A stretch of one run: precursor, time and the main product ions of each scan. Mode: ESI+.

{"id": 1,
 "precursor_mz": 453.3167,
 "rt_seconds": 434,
 "masses": [453.3166, 450.3066, 450.8097, 451.3122, 133.0933, 251.0945, 89.0647, 277.1100, 428.2914, 177.1221],
 "heights": [100, 35, 24, 8, 5, 4, 4, 3, 3, 3]}

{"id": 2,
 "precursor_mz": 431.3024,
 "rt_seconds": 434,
 "masses": [429.3405, 431.3026, 428.7947, 428.2936, 429.2998, 251.0960, 165.1010, 277.1113, 406.2794, 207.0644],
 "heights": [100, 78, 60, 58, 24, 14, 10, 10, 8, 8]}

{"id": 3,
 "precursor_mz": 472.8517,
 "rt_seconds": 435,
 "masses": [133.0928, 89.0647, 177.1208, 277.1107, 450.3118, 333.2060, 207.0648, 251.0933, 144.0855, 447.2655],
 "heights": [100, 57, 56, 44, 42, 34, 31, 31, 30, 29]}

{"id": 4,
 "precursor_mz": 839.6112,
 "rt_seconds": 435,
 "masses": [839.6116, 837.5975, 133.0928],
 "heights": [100, 2, 1]}

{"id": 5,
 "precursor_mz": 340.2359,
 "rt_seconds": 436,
 "masses": [340.2369, 251.0922, 277.1104, 233.0818, 105.0385, 207.0641, 318.2223, 163.0838, 321.1437, 183.0883],
 "heights": [100, 26, 24, 17, 16, 13, 13, 12, 10, 8]}

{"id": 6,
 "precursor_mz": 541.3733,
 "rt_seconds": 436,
 "masses": [541.3738, 538.3651, 538.8674, 133.0930, 539.3693, 89.0643, 177.1205, 333.2054, 144.0842, 377.2309],
 "heights": [100, 9, 7, 3, 3, 2, 2, 2, 1, 1]}

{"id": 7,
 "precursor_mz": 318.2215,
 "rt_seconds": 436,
 "masses": [318.2222, 251.0923, 207.0645, 277.1093, 233.0833, 161.0739, 183.0868, 163.0368, 181.0493, 150.0698],
 "heights": [100, 43, 35, 34, 17, 17, 14, 14, 12, 11]}

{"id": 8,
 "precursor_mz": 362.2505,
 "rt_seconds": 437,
 "masses": [362.2505, 251.0923, 207.0642, 277.1096, 340.2341, 233.0820, 321.1386, 163.0362, 340.7416, 225.0766],
 "heights": [100, 26, 20, 18, 14, 11, 8, 8, 7, 7]}

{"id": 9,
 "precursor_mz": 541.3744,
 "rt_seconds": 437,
 "masses": [541.3740, 538.3649, 538.8668, 539.3690, 133.0922, 89.0638, 177.1219, 144.0850, 333.2065, 539.8677],
 "heights": [100, 10, 7, 4, 4, 3, 2, 2, 1, 1]}

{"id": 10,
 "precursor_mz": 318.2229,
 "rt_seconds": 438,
 "masses": [318.2230, 251.0943, 207.0644, 277.1104, 233.0832, 163.0374, 161.0741, 183.0883, 205.1025, 296.2075],
 "heights": [100, 39, 31, 28, 23, 16, 15, 13, 12, 11]}

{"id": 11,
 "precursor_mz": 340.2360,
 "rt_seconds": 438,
 "masses": [340.2376, 251.0924, 277.1098, 207.0645, 105.0385, 233.0813, 318.2243, 321.1371, 163.0844, 163.0357],
 "heights": [100, 26, 22, 21, 18, 16, 12, 11, 10, 9]}

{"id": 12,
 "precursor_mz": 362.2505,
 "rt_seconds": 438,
 "masses": [362.2518, 251.0946, 277.1083, 207.0646, 340.2395, 233.0827, 181.0483, 163.0369, 183.0876, 340.7362],
 "heights": [100, 28, 22, 18, 15, 13, 8, 7, 6, 6]}

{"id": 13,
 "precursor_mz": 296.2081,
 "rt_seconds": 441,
 "masses": [296.2083, 251.0947, 207.0660, 277.1102, 141.1348, 163.0368, 81.0740, 189.0540, 161.0722, 183.0876],
 "heights": [100, 81, 59, 42, 35, 31, 31, 28, 27, 26]}

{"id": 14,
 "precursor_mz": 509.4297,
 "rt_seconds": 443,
 "masses": [133.0929, 89.0644, 177.1213, 85.1056, 362.2510, 251.0939, 296.2098, 362.7520, 71.0896, 507.3556],
 "heights": [100, 81, 35, 31, 30, 20, 18, 18, 17, 16]}

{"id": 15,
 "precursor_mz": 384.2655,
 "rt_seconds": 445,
 "masses": [384.2656, 251.0923, 207.0654, 362.2508, 233.0814, 277.1117, 321.1388, 135.0517, 362.7581, 163.0390],
 "heights": [100, 19, 14, 13, 12, 12, 8, 7, 6, 5]}

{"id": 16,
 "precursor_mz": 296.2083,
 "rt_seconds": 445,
 "masses": [296.2088, 251.0934, 207.0654, 277.1092, 233.0827, 181.0475, 183.0873, 161.0732, 163.0358, 205.1027],
 "heights": [100, 64, 58, 39, 34, 26, 26, 25, 24, 23]}

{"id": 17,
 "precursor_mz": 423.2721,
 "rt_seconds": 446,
 "masses": [180.9993, 153.0029, 162.9877, 199.0109, 134.9912, 237.0649, 182.0025],
 "heights": [100, 47, 34, 16, 11, 5, 5]}

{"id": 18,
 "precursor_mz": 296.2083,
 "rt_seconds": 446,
 "masses": [296.2086, 207.0648, 251.0927, 161.0739, 277.1104, 233.0827, 163.0372, 181.0483, 183.0878, 205.1013],
 "heights": [100, 67, 50, 47, 33, 32, 29, 25, 23, 21]}

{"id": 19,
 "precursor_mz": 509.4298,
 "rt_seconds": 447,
 "masses": [296.2083, 151.0833, 133.0927, 89.0638, 431.3730, 507.3356, 296.7100, 441.1774, 367.1003, 177.1216],
 "heights": [100, 94, 86, 68, 55, 53, 37, 34, 29, 29]}

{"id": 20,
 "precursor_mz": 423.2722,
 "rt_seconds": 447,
 "masses": [180.9992, 153.0027, 162.9877, 199.0106, 134.9912, 182.0030, 237.0645],
 "heights": [100, 44, 34, 16, 11, 5, 5]}

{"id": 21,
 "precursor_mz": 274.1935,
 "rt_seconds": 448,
 "masses": [228.9892, 210.9786, 207.0653, 251.0931, 274.1935, 183.0877, 192.9678, 163.0369, 161.0741, 257.0604],
 "heights": [100, 68, 52, 47, 45, 42, 39, 39, 36, 32]}

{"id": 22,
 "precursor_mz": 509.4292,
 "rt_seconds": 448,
 "masses": [296.2084, 151.0836, 133.0929, 89.0641, 441.1777, 507.3348, 296.7101, 367.1003, 177.1217, 431.3745],
 "heights": [100, 53, 51, 49, 32, 31, 29, 29, 28, 25]}

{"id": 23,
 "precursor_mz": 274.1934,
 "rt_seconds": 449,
 "masses": [228.9898, 210.9780, 207.0642, 192.9674, 251.0919, 274.1942, 161.0740, 183.0884, 163.0370, 181.0480],
 "heights": [100, 79, 62, 47, 45, 40, 35, 35, 34, 29]}

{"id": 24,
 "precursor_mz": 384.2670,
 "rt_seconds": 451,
 "masses": [384.2643, 251.0930, 135.0509, 207.0635, 277.1098, 362.2493, 233.0830, 161.0713, 321.1396, 163.0347],
 "heights": [100, 22, 15, 13, 13, 12, 10, 7, 6, 6]}

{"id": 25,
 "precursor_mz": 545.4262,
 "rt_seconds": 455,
 "masses": [545.4264, 543.4070, 487.3825, 503.3500, 543.3584, 337.1206],
 "heights": [100, 2, 1, 1, 1, 1]}

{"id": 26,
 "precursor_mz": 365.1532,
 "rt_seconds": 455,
 "masses": [365.1523, 362.7497, 207.0652, 362.2480, 337.2225, 277.1085, 295.2955, 363.2535, 181.0490, 161.0693],
 "heights": [100, 20, 16, 11, 8, 7, 7, 7, 6, 6]}

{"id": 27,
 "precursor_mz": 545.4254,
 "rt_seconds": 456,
 "masses": [545.4258, 543.4108, 503.3487, 487.3867],
 "heights": [100, 2, 1, 1]}

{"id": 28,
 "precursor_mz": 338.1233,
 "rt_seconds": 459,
 "masses": [338.1237, 249.1312, 277.1053, 149.0188, 207.0649, 251.0894, 163.0371, 321.1411],
 "heights": [100, 22, 20, 14, 14, 13, 11, 11]}

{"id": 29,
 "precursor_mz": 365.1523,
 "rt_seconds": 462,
 "masses": [365.1527, 243.1097, 303.1973, 105.0403, 263.2148, 207.0598, 335.2138],
 "heights": [100, 8, 5, 5, 4, 4, 4]}

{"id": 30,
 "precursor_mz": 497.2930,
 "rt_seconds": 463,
 "masses": [497.2932, 495.3714, 155.0181, 441.2269, 133.0932, 89.0642, 177.1203, 494.3391, 231.0465, 395.2231],
 "heights": [100, 20, 18, 15, 15, 11, 7, 6, 6, 5]}

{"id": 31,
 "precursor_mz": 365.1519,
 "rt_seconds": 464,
 "masses": [365.1526, 105.0373, 243.1082, 263.2166, 363.2332],
 "heights": [100, 5, 4, 4, 4]}

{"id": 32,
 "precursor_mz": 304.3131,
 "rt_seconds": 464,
 "masses": [304.3135, 80.0526, 283.1710],
 "heights": [100, 20, 2]}

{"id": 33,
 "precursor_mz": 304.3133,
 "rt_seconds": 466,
 "masses": [304.3124, 80.0522, 207.0643],
 "heights": [100, 15, 4]}

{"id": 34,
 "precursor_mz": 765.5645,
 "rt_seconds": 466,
 "masses": [765.5645, 337.1209, 365.1512, 763.5111, 762.5421, 451.2805, 762.4763, 369.3083, 449.2730],
 "heights": [100, 2, 1, 1, 1, 1, 1, 1, 1]}

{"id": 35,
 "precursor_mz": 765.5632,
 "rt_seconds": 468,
 "masses": [765.5645, 451.2845, 337.1183, 452.2868, 763.5447, 763.4747, 338.1230, 453.2931, 762.5429, 464.2976],
 "heights": [100, 18, 5, 4, 1, 1, 1, 1, 1, 1]}

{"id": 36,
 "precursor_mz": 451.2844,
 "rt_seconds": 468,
 "masses": [451.2859, 205.1669, 395.2216, 233.1647, 151.0789, 449.3348, 435.3434, 229.1708, 163.1186, 367.2678],
 "heights": [100, 8, 6, 6, 6, 5, 5, 5, 5, 5]}

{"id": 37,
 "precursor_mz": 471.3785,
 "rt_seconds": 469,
 "masses": [471.3839, 469.3564, 453.3544, 251.0556, 454.3595, 363.1868, 307.1256, 383.3490, 425.3584, 384.3508],
 "heights": [100, 20, 16, 9, 8, 7, 7, 5, 4, 2]}

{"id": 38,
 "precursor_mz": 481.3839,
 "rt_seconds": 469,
 "masses": [481.3842, 479.3289, 479.3666, 179.0767, 165.0983, 451.3766, 89.0633, 133.0929, 151.0851, 421.2624],
 "heights": [100, 45, 35, 25, 13, 9, 9, 8, 6, 6]}

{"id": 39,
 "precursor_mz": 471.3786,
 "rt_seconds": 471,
 "masses": [471.3840, 453.3518, 469.3596, 383.3483, 307.1215, 454.3588, 251.0578, 425.3535, 311.1990, 469.3059],
 "heights": [100, 11, 9, 6, 6, 6, 5, 4, 2, 2]}

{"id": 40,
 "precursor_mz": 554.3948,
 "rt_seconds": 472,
 "masses": [554.3945, 551.3895, 131.0761, 552.3999, 551.8841, 133.0920, 299.2079, 493.3408, 177.1192, 267.0757],
 "heights": [100, 2, 2, 2, 1, 1, 1, 1, 1, 1]}

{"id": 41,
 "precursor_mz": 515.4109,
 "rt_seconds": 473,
 "masses": [515.4116, 513.3739, 512.3617, 496.3949, 233.0842, 363.1884, 140.1147, 482.3283, 490.3188, 151.0778],
 "heights": [100, 6, 4, 2, 2, 2, 1, 1, 1, 1]}

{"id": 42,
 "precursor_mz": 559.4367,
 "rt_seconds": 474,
 "masses": [559.4377, 557.4044, 556.4005, 557.3137, 555.8952, 454.3512, 525.3788, 493.3408, 161.1372, 417.2515],
 "heights": [100, 10, 8, 5, 4, 2, 1, 1, 1, 1]}

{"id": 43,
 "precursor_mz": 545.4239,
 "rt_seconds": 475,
 "masses": [545.4236, 337.1176, 543.3989, 389.2651, 117.0951, 505.3497, 542.4013, 313.2135, 263.0930, 506.3528],
 "heights": [100, 2, 2, 1, 1, 1, 1, 1, 1, 1]}

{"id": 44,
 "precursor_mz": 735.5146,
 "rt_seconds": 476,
 "masses": [735.5153, 733.4888, 337.1172, 733.3945, 732.5117, 677.5062, 678.5043],
 "heights": [100, 2, 2, 2, 1, 1, 1]}

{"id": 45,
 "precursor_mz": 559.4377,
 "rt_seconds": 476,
 "masses": [559.4382, 557.4091, 556.4056, 557.3102, 555.8931, 556.8976, 556.3531, 519.2841, 525.3739, 309.2148],
 "heights": [100, 12, 9, 6, 4, 3, 2, 2, 2, 2]}

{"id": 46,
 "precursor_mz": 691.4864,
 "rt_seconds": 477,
 "masses": [691.4863, 633.4799, 689.5096, 689.4548, 337.1169, 688.4900, 647.3677, 634.4796, 689.3886, 365.1491],
 "heights": [100, 2, 2, 1, 1, 1, 1, 1, 1, 1]}

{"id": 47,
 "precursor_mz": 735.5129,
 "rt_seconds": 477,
 "masses": [735.5142, 733.4810, 337.1179, 733.5193, 677.5104, 732.5358, 732.4854, 669.4365, 733.4069, 379.2984],
 "heights": [100, 2, 1, 1, 1, 1, 1, 1, 1, 1]}

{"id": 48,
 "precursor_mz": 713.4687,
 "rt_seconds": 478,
 "masses": [713.4698, 711.4775, 133.0916, 177.1187, 89.0632, 711.4233, 103.0427, 678.4683, 711.9606, 131.0747],
 "heights": [100, 3, 3, 2, 2, 2, 1, 1, 1, 1]}

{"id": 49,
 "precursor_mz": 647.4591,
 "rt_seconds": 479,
 "masses": [647.4591, 337.1183, 589.4495, 645.4718, 338.1241, 644.4740, 590.4524, 343.2067],
 "heights": [100, 13, 3, 3, 2, 1, 1, 1]}

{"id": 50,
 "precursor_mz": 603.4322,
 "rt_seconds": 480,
 "masses": [603.4318, 545.4230, 601.4498, 601.4019, 600.4432, 365.1535, 546.4272, 600.4028],
 "heights": [100, 3, 2, 2, 2, 1, 1, 1]}

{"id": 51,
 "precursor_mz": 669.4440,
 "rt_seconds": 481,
 "masses": [669.4420, 667.3591, 365.1491, 133.0918, 667.4531, 666.4378, 634.4332, 89.0632, 177.1197, 665.9514],
 "heights": [100, 4, 4, 4, 3, 2, 2, 2, 2, 2]}

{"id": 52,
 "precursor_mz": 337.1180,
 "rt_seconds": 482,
 "masses": [337.1179, 335.1957, 292.2734],
 "heights": [100, 5, 4]}

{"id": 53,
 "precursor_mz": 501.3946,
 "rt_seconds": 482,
 "masses": [501.3954, 499.3601, 498.2929, 339.2352, 442.2357, 498.3765, 337.2183, 337.1746, 357.2445, 481.3507],
 "heights": [100, 11, 2, 1, 1, 1, 1, 1, 1, 1]}

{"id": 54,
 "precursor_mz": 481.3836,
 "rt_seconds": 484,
 "masses": [481.3842, 479.3636, 478.3565, 451.3729, 165.0976, 149.1018, 461.3242, 89.0635, 479.2505, 321.2393],
 "heights": [100, 49, 33, 5, 3, 3, 2, 2, 2, 2]}

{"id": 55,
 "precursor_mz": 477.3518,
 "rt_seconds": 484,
 "masses": [477.3523, 363.1864, 251.0556, 307.1228, 165.0957, 475.3463, 364.1933, 308.1233, 149.1028, 474.8240],
 "heights": [100, 27, 24, 20, 12, 10, 6, 5, 4, 3]}

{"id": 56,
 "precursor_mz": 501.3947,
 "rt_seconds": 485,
 "masses": [501.3955, 499.3618, 339.2347, 498.2947, 499.3080, 337.2166, 442.2315, 357.2463, 498.3766, 337.1788],
 "heights": [100, 8, 2, 1, 1, 1, 1, 1, 1, 1]}

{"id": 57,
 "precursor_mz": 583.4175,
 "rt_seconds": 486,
 "masses": [583.4161, 581.4022, 580.4147, 581.3116, 117.0955, 267.1682, 580.9116, 581.8887, 89.0630, 133.0921],
 "heights": [100, 2, 2, 2, 1, 1, 1, 1, 1, 1]}

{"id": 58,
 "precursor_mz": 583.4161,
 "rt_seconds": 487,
 "masses": [583.4155, 581.4104, 580.4104, 580.9064, 581.3074, 389.2679, 505.3530, 337.1215, 267.1689],
 "heights": [100, 2, 1, 1, 1, 1, 1, 1, 1]}

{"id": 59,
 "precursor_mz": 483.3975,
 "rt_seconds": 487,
 "masses": [483.3983, 481.3837, 481.3323, 451.3728, 453.3889, 399.3382, 339.2327],
 "heights": [100, 55, 10, 7, 4, 2, 2]}

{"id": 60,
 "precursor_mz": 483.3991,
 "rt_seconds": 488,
 "masses": [483.3990, 481.3832, 453.3867, 135.1269, 451.3717, 465.3903, 203.0383, 333.2031, 201.1744, 452.3601],
 "heights": [100, 35, 6, 3, 2, 2, 2, 1, 1, 1]}

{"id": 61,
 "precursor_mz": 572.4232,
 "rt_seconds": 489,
 "masses": [569.4211, 570.4254, 569.8937, 505.3511, 337.1188, 389.2622, 365.1494, 563.3993, 261.1191, 117.0948],
 "heights": [100, 51, 16, 16, 15, 12, 12, 11, 10, 9]}

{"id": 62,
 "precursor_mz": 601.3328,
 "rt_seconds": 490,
 "masses": [601.3333, 315.1087, 527.2578, 545.2679, 259.0441, 179.0756, 499.2618, 471.1935, 546.2728, 316.1126],
 "heights": [100, 38, 16, 15, 13, 11, 10, 9, 6, 5]}

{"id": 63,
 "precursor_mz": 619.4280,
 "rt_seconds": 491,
 "masses": [619.4266, 540.0260, 583.4146, 583.9151, 617.4451, 478.0052, 558.0381, 584.4185, 617.3146, 616.4786],
 "heights": [100, 30, 29, 28, 19, 15, 14, 10, 9, 8]}

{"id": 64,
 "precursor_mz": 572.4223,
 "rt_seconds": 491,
 "masses": [569.4221, 570.4232, 569.8940, 337.1166, 447.3040, 563.3938, 197.0904, 365.1526, 175.1391, 117.0979],
 "heights": [100, 39, 17, 17, 9, 8, 8, 7, 7, 7]}

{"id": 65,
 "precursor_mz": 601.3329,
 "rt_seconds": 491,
 "masses": [601.3331, 315.1088, 259.0443, 545.2687, 527.2563, 179.0750, 499.2604, 471.1923, 316.1123, 528.2629],
 "heights": [100, 46, 20, 20, 17, 15, 13, 10, 6, 6]}

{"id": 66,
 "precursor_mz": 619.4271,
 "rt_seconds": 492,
 "masses": [619.4277, 540.0242, 583.4159, 558.0369, 617.4467, 583.9151, 617.3115, 478.0073, 476.0094, 584.4142],
 "heights": [100, 48, 28, 22, 22, 20, 18, 15, 13, 12]}

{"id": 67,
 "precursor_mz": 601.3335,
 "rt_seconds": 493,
 "masses": [601.3333, 315.1093, 259.0443, 545.2692, 527.2576, 179.0750, 499.2617, 471.1927, 316.1129, 528.2607],
 "heights": [100, 46, 19, 18, 17, 16, 12, 11, 6, 5]}

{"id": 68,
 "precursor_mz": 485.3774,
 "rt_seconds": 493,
 "masses": [485.3776, 483.4077, 482.3013, 482.3859, 483.3055, 409.3665],
 "heights": [100, 15, 2, 1, 1, 1]}

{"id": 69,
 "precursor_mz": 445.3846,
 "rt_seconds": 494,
 "masses": [165.0973, 443.3470, 149.1025, 205.1297, 191.1132, 179.0767, 177.0966, 163.1176, 427.3722, 203.1135],
 "heights": [100, 66, 23, 21, 18, 14, 12, 12, 12, 11]}

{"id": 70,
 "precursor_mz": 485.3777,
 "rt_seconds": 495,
 "masses": [485.3777, 483.4095, 482.2985, 482.3535],
 "heights": [100, 10, 1, 1]}

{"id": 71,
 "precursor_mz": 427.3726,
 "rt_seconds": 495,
 "masses": [165.0973, 149.1011, 177.0972, 205.1300, 166.1019, 191.1141, 163.1192, 175.1169, 203.1140, 95.0877],
 "heights": [100, 15, 14, 12, 11, 11, 8, 7, 6, 5]}

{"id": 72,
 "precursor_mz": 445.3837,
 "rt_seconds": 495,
 "masses": [165.0974, 443.3484, 149.1019, 205.1304, 203.1150, 191.1129, 231.1464, 166.1001, 177.0998, 163.1167],
 "heights": [100, 55, 24, 16, 12, 12, 11, 9, 9, 9]}

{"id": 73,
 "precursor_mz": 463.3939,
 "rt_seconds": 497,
 "masses": [165.0972, 427.3720, 205.1300, 149.1017, 177.0975, 203.1145, 166.1010, 191.1134, 163.1175, 428.3749],
 "heights": [100, 20, 19, 15, 12, 11, 11, 10, 10, 9]}

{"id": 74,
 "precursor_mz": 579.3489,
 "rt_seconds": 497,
 "masses": [263.0043, 577.4249, 576.4055, 180.9967, 235.0066, 576.3176, 576.8965, 384.2183, 577.3243, 244.9944],
 "heights": [100, 64, 55, 45, 31, 25, 21, 20, 15, 14]}

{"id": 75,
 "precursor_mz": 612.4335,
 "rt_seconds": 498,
 "masses": [612.4362, 609.4313, 609.9340, 610.4447, 315.1093, 117.0945, 610.3964, 609.3513, 561.2588, 485.3824],
 "heights": [100, 4, 2, 2, 1, 1, 1, 1, 1, 1]}

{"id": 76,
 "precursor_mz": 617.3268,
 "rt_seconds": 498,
 "masses": [617.3275, 615.4796, 614.4518, 613.9360, 540.0238, 315.1091, 269.1461, 558.0370, 561.2592, 613.4460],
 "heights": [100, 57, 57, 38, 35, 21, 19, 17, 14, 11]}

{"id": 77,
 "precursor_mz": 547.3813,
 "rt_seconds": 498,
 "masses": [547.3821, 545.3736, 337.1181, 338.1169, 544.4366, 545.2883, 233.0863, 544.3599, 505.3423],
 "heights": [100, 11, 11, 5, 4, 3, 3, 3, 3]}

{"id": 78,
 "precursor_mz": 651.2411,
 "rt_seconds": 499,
 "masses": [337.1169, 648.4487, 648.9489, 338.1209, 649.4518, 612.4376, 612.9349, 281.1424],
 "heights": [100, 39, 26, 23, 15, 8, 6, 3]}

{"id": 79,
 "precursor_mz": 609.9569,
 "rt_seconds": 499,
 "masses": [607.4355, 608.4363, 606.7430, 607.0762, 117.0946, 175.1417, 269.0284, 606.3992, 313.2144, 417.2515],
 "heights": [100, 79, 59, 54, 43, 32, 30, 30, 29, 27]}

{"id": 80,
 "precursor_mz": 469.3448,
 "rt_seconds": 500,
 "masses": [187.0436, 469.3452, 188.0460, 205.0550],
 "heights": [100, 21, 10, 6]}

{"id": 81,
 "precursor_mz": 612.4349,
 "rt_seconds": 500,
 "masses": [612.4359, 609.4223, 609.3732, 609.9343, 315.1110, 610.3653, 175.1399, 269.1447, 610.4301, 563.3932],
 "heights": [100, 2, 1, 1, 1, 1, 1, 1, 1, 1]}

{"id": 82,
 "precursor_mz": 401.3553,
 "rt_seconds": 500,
 "masses": [137.0645, 399.3226, 177.0974, 163.0809, 399.2238, 191.1142, 138.0685, 164.0856],
 "heights": [100, 49, 24, 17, 12, 11, 6, 3]}

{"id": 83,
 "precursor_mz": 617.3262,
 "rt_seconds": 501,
 "masses": [617.3273, 613.9396, 615.4754, 315.1094, 614.4499, 269.1463, 540.0234, 259.0445, 389.1842, 561.2662],
 "heights": [100, 44, 35, 34, 32, 22, 20, 15, 13, 12]}

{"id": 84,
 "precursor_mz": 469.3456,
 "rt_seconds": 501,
 "masses": [187.0437, 469.3451, 188.0471, 205.0554],
 "heights": [100, 19, 13, 7]}

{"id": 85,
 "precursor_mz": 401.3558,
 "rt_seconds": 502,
 "masses": [137.0645, 399.3224, 177.0981, 163.0811, 138.0680, 191.1150, 151.0819, 178.1019, 399.2243],
 "heights": [100, 47, 30, 13, 12, 9, 8, 4, 4]}

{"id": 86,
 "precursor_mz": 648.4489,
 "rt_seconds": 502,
 "masses": [337.1179, 648.4493, 612.4385, 612.9395, 338.1191, 613.4391, 645.4529, 646.4520, 250.1280],
 "heights": [100, 95, 40, 27, 15, 12, 9, 4, 3]}

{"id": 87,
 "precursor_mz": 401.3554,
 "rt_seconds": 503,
 "masses": [137.0648, 399.3211, 177.0972, 163.0809, 191.1121, 138.0687, 151.0820, 178.1015],
 "heights": [100, 62, 25, 17, 12, 9, 4, 4]}

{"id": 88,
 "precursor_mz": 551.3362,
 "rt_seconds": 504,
 "masses": [551.3381, 477.2617, 549.3188, 449.2695, 495.2732, 451.2852, 478.2669, 549.3896, 493.2576, 338.1218],
 "heights": [100, 12, 10, 8, 6, 4, 4, 3, 3, 2]}

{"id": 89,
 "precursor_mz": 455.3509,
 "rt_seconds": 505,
 "masses": [455.3495, 452.3400, 453.3399, 437.3465, 123.1212],
 "heights": [100, 29, 13, 8, 5]}

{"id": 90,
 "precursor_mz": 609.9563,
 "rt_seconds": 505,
 "masses": [607.4239, 606.9199, 606.4160, 608.4197, 607.0768, 606.7421, 607.9157, 117.0943, 447.3062, 505.3516],
 "heights": [100, 89, 84, 57, 30, 25, 23, 23, 20, 20]}

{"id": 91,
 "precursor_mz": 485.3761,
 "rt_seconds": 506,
 "masses": [483.4108, 485.3753, 482.3807],
 "heights": [100, 39, 3]}

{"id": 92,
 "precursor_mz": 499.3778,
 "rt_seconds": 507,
 "masses": [499.3776, 497.4268, 497.2978, 497.3436, 219.0739, 496.3724, 158.9763, 226.9613, 90.9827, 147.1173],
 "heights": [100, 30, 10, 4, 3, 3, 2, 2, 2, 2]}

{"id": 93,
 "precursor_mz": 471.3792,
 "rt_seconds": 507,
 "masses": [471.3817, 187.0437, 469.3750, 455.3737, 188.0451, 363.1864, 307.1212, 468.3639, 205.0546, 251.0589],
 "heights": [100, 67, 15, 12, 10, 7, 4, 4, 3, 3]}

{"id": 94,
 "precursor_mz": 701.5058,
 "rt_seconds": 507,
 "masses": [701.5034, 306.2878, 699.4702, 365.1489, 698.4794, 699.1314, 698.4223, 699.8956, 409.2822, 698.8059],
 "heights": [100, 5, 4, 3, 3, 2, 2, 1, 1, 1]}

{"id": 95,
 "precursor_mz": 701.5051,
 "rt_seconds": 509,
 "masses": [701.5035, 306.2896, 365.1483, 699.4767, 699.5179, 699.9867, 337.1150, 699.4188, 698.4281, 307.2962],
 "heights": [100, 5, 4, 4, 3, 3, 3, 2, 2, 2]}

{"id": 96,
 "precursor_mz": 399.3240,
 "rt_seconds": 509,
 "masses": [399.3218, 397.3057, 163.0814, 137.0635, 86.0991, 159.0851],
 "heights": [100, 12, 10, 7, 4, 4]}

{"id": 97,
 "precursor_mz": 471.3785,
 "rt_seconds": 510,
 "masses": [187.0435, 471.3813, 469.3781, 307.1184, 188.0463, 205.0539, 363.1815],
 "heights": [100, 95, 27, 8, 8, 7, 7]}

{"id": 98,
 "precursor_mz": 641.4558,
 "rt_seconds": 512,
 "masses": [641.4554, 639.4463, 337.1132, 325.2093, 305.1702, 638.4336, 639.5362, 621.4354, 175.1401, 638.9321],
 "heights": [100, 3, 1, 1, 1, 1, 1, 1, 1, 1]}

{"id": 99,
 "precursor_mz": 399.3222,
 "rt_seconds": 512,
 "masses": [399.3214, 397.3110, 163.0840, 137.0648],
 "heights": [100, 11, 5, 4]}

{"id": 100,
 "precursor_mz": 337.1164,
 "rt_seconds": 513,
 "masses": [337.1162, 334.3225, 335.3237, 335.1984, 95.0886, 109.1056, 81.0729, 168.1409, 98.0619],
 "heights": [100, 22, 21, 10, 6, 3, 3, 3, 2]}

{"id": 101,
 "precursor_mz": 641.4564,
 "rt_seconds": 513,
 "masses": [641.4565, 639.4578, 117.0952, 447.3050, 305.1675, 337.1143, 175.1391, 639.9225, 389.2570, 325.2076],
 "heights": [100, 2, 1, 1, 1, 1, 1, 1, 1, 1]}

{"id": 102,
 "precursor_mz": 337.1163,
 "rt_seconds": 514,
 "masses": [337.1168, 335.3254, 334.3227, 335.1946, 81.0731, 95.0895, 154.1258, 79.0565, 93.0740, 82.0673],
 "heights": [100, 34, 34, 11, 6, 5, 4, 4, 4, 3]}

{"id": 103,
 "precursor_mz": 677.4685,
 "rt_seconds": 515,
 "masses": [677.4678, 365.1487, 641.4568, 337.1154, 641.9578, 642.4553, 366.1503, 675.4781, 675.5140, 338.1193],
 "heights": [100, 64, 49, 36, 27, 15, 12, 10, 9, 8]}

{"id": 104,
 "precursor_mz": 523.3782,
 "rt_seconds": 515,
 "masses": [523.3773, 521.3607, 211.1038, 520.5043, 112.0923, 520.3853, 267.1294, 313.2830, 209.0862, 165.0980],
 "heights": [100, 42, 9, 9, 7, 6, 4, 4, 3, 3]}

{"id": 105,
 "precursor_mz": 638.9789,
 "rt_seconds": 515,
 "masses": [637.4592, 635.4257, 117.0939, 447.3093, 635.5128, 636.4288, 636.5220, 175.1397, 505.3489, 636.1000],
 "heights": [100, 63, 57, 46, 43, 41, 39, 37, 31, 28]}

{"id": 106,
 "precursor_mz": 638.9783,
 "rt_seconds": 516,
 "masses": [637.4600, 117.0946, 636.4366, 447.3084, 635.4128, 636.5068, 635.5001, 505.3502, 325.2096, 635.7508],
 "heights": [100, 62, 62, 61, 57, 50, 49, 48, 46, 37]}

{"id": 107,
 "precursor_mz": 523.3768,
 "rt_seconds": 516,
 "masses": [523.3761, 521.3638, 520.5059, 112.0894, 165.0949, 521.5026],
 "heights": [100, 37, 7, 6, 5, 5]}

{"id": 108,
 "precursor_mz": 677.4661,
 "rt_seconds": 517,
 "masses": [677.4679, 365.1485, 337.1156, 641.4551, 641.9598, 366.1505, 675.4765, 675.5208, 642.4606, 338.1191],
 "heights": [100, 95, 53, 40, 40, 24, 22, 21, 13, 9]}

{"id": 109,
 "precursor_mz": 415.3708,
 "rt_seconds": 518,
 "masses": [151.0808, 191.1139, 152.0832, 413.3367, 205.1297, 177.0964, 413.2801, 123.0839, 165.0935, 192.1163],
 "heights": [100, 28, 12, 8, 7, 7, 6, 5, 4, 4]}

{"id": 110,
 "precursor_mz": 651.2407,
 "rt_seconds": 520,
 "masses": [337.1160, 338.1196, 649.4507, 648.4448, 648.9486, 339.1253, 612.4341],
 "heights": [100, 27, 14, 13, 9, 4, 3]}

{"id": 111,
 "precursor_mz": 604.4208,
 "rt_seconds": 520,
 "masses": [604.4187, 601.4589, 601.4124, 365.1454, 479.2735, 602.4138, 601.7512, 366.1543, 602.5565],
 "heights": [100, 19, 17, 15, 10, 9, 5, 5, 4]}

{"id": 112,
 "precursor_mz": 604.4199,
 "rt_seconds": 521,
 "masses": [604.4189, 601.4343, 601.4754, 602.4169, 601.7538, 601.3876, 365.1519, 601.0804, 337.1182, 601.3527],
 "heights": [100, 11, 10, 8, 7, 7, 6, 4, 4, 3]}

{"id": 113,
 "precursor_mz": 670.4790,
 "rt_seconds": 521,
 "masses": [670.4791, 667.4693, 667.5338, 337.1160, 668.4779, 668.5228, 668.7693, 668.9457, 668.3734, 117.0956],
 "heights": [100, 14, 14, 11, 9, 6, 5, 3, 3, 3]}

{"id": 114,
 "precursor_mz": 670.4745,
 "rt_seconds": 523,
 "masses": [670.4771, 667.4777, 667.5295, 668.4739, 668.7751, 337.1144, 667.4153, 668.4040, 667.9622, 117.0964],
 "heights": [100, 6, 6, 4, 4, 2, 2, 1, 1, 1]}

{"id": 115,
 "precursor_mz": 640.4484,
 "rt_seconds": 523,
 "masses": [640.4470, 637.4161, 637.5615, 637.4674, 637.5182, 638.4549, 305.1659, 337.1154, 638.5131, 325.2078],
 "heights": [100, 10, 8, 7, 7, 6, 5, 4, 4, 3]}

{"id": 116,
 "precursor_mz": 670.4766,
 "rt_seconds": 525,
 "masses": [670.4772, 668.7698, 667.5278, 667.4640, 337.1118, 668.5380, 667.4235, 117.0944, 668.4810, 668.3895],
 "heights": [100, 2, 2, 1, 1, 1, 1, 1, 1, 1]}

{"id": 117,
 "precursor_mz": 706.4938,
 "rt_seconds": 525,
 "masses": [706.4911, 670.4761, 670.9778, 365.1488, 671.4794, 337.2453, 671.9819, 366.1482, 704.5283, 703.5247],
 "heights": [100, 35, 33, 24, 10, 7, 5, 5, 4, 4]}

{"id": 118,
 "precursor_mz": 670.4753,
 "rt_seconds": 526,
 "masses": [670.4760, 668.7667, 667.4606, 337.1146, 667.5204, 505.3501, 447.3038, 117.0948, 389.2596, 667.3980],
 "heights": [100, 2, 1, 1, 1, 1, 1, 1, 1, 1]}

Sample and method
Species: Homo sapiens
Mass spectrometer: impact
Study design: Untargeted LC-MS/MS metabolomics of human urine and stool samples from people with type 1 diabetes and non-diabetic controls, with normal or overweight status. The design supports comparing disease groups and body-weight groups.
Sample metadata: method: C18 RP-UHPLC, positive mode, Bruker Maxis Impact; material: Urine
Data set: SEED - Disease-associated microbial species, for disease diagnosis and preventionof Type I diabetes
